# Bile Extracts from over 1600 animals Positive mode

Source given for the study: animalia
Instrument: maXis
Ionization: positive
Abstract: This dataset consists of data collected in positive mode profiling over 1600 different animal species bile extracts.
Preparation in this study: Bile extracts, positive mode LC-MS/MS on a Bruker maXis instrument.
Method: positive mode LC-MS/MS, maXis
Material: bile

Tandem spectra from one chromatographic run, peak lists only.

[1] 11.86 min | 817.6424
moz = [158.9613, 168.1280, 176.0675, 182.1502, 226.9463, 270.9816, 316.1696, 385.2375, 414.2549, 419.2457, 419.2695, 445.3036, 446.2805, 447.2856, 448.2998, 449.2051, 449.2775, 605.4930, 684.5359, 814.6318, 815.6320, 817.6329]
intensity = [11, 11, 13, 10, 22, 30, 9, 9, 17, 13, 14, 9, 32, 34, 94, 14, 37, 9, 9, 34, 40, 100]

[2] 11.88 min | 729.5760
moz = [158.9626, 184.0670, 226.9565, 343.1471, 343.2226, 344.2303, 359.2157, 360.2275, 361.2247, 362.2364, 375.2374, 685.3813, 685.4180, 686.4443, 711.5621, 712.5330, 712.5716, 713.5809, 726.5517, 727.4943, 727.5526, 729.5769]
intensity = [6, 10, 7, 9, 100, 16, 21, 9, 34, 17, 7, 6, 15, 22, 25, 10, 11, 12, 7, 10, 20, 58]

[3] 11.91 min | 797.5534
moz = [161.1291, 226.9560, 343.2225, 344.2162, 359.2101, 361.2347, 362.2335, 369.2414, 369.3465, 387.2511, 405.2516, 417.2593, 419.2770, 711.5726, 712.5381, 712.5920, 727.4979, 729.4738, 729.5779, 730.4680, 730.5852, 731.5801]
intensity = [11, 14, 29, 14, 9, 12, 9, 10, 11, 10, 9, 21, 28, 9, 10, 10, 12, 13, 100, 13, 41, 9]

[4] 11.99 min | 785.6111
moz = [158.9609, 226.9530, 243.9452, 341.2067, 369.2392, 373.2342, 384.2518, 385.2477, 386.2212, 387.2438, 401.2651, 405.2552, 406.2642, 416.2756, 417.2673, 418.2265, 418.2912, 419.2770, 420.2819, 433.2841, 783.6105, 785.6107]
intensity = [6, 14, 4, 6, 10, 4, 57, 24, 4, 10, 8, 12, 6, 42, 33, 5, 19, 43, 9, 15, 9, 100]

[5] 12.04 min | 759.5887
moz = [184.0755, 216.9203, 226.9535, 233.1083, 237.1371, 318.1769, 319.1869, 359.2193, 369.3419, 371.2531, 372.2531, 375.2229, 389.2361, 390.2259, 390.2602, 391.2419, 392.2421, 686.5201, 739.6025, 740.5946, 757.5999, 759.5925]
intensity = [6, 8, 12, 6, 6, 15, 15, 6, 7, 65, 19, 8, 31, 11, 12, 85, 19, 10, 14, 8, 62, 100]

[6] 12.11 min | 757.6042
moz = [162.1342, 184.0735, 200.9476, 216.9003, 216.9274, 226.9491, 318.1792, 319.1764, 371.2545, 372.2556, 373.2598, 387.2399, 389.2282, 389.2672, 390.2282, 391.2487, 392.2441, 739.5901, 740.6091, 741.6017, 755.5855, 757.6006]
intensity = [8, 21, 8, 9, 9, 42, 9, 10, 100, 19, 7, 7, 38, 37, 11, 59, 12, 48, 23, 10, 11, 88]

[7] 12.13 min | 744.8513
moz = [107.0780, 184.0732, 200.9500, 216.9252, 226.9486, 243.9410, 268.9264, 270.8792, 270.9755, 336.9160, 343.2296, 359.2146, 360.2192, 361.1818, 361.2386, 372.2021, 372.2481, 404.8794, 404.9177, 741.5964, 742.5641, 742.5956]
intensity = [6, 13, 100, 6, 36, 6, 9, 6, 14, 23, 13, 6, 6, 6, 7, 6, 5, 7, 12, 7, 9, 10]

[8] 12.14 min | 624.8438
moz = [158.9641, 200.9517, 216.9173, 218.9179, 226.9510, 227.9588, 270.9758, 336.9030, 393.9782, 413.9775, 415.9089, 475.9932, 477.9755, 539.9066, 539.9456, 540.0048, 540.9508, 541.0094, 558.0229, 621.9082, 622.0258, 623.0241]
intensity = [9, 28, 10, 5, 29, 3, 3, 4, 4, 6, 4, 3, 6, 4, 4, 16, 3, 4, 4, 5, 100, 14]

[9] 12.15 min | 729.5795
moz = [124.9300, 184.0712, 185.0783, 200.9501, 218.9228, 226.9539, 320.8589, 343.2255, 344.2321, 359.2145, 360.2177, 361.2384, 362.2357, 543.4929, 686.4248, 711.5021, 711.5657, 712.5693, 726.5106, 726.5507, 727.5330, 729.5765]
intensity = [5, 100, 5, 5, 4, 16, 4, 62, 21, 12, 12, 19, 3, 3, 5, 4, 12, 8, 4, 6, 5, 59]

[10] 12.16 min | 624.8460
moz = [158.9633, 200.9025, 200.9539, 216.9223, 217.9121, 217.9393, 218.9216, 226.9509, 292.9409, 393.9744, 413.9755, 455.9926, 476.0062, 477.9857, 539.9485, 540.0097, 540.9988, 558.0166, 621.8859, 622.0300, 622.9540, 623.0303]
intensity = [14, 4, 19, 11, 3, 3, 4, 21, 3, 9, 4, 4, 3, 10, 3, 11, 3, 5, 5, 100, 5, 15]

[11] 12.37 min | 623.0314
moz = [125.9901, 269.9275, 280.9000, 289.9465, 291.9448, 331.9493, 349.9663, 351.9654, 373.9671, 393.9624, 411.9741, 413.9713, 415.9706, 455.9888, 457.9803, 475.9925, 477.9843, 540.0049, 541.0004, 558.0237, 559.0026, 623.0348]
intensity = [6, 6, 7, 7, 7, 10, 7, 8, 6, 26, 6, 17, 10, 24, 9, 21, 36, 91, 8, 21, 6, 100]

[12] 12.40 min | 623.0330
moz = [125.9907, 269.9330, 274.9295, 287.9495, 289.9466, 290.9276, 292.9294, 311.9449, 331.9534, 351.9612, 373.9478, 393.9715, 413.9799, 414.9594, 415.9705, 455.9861, 475.9922, 477.9896, 540.0078, 541.0037, 558.0164, 623.0305]
intensity = [9, 6, 5, 6, 10, 5, 6, 6, 12, 16, 5, 28, 17, 8, 12, 19, 25, 42, 98, 12, 26, 100]
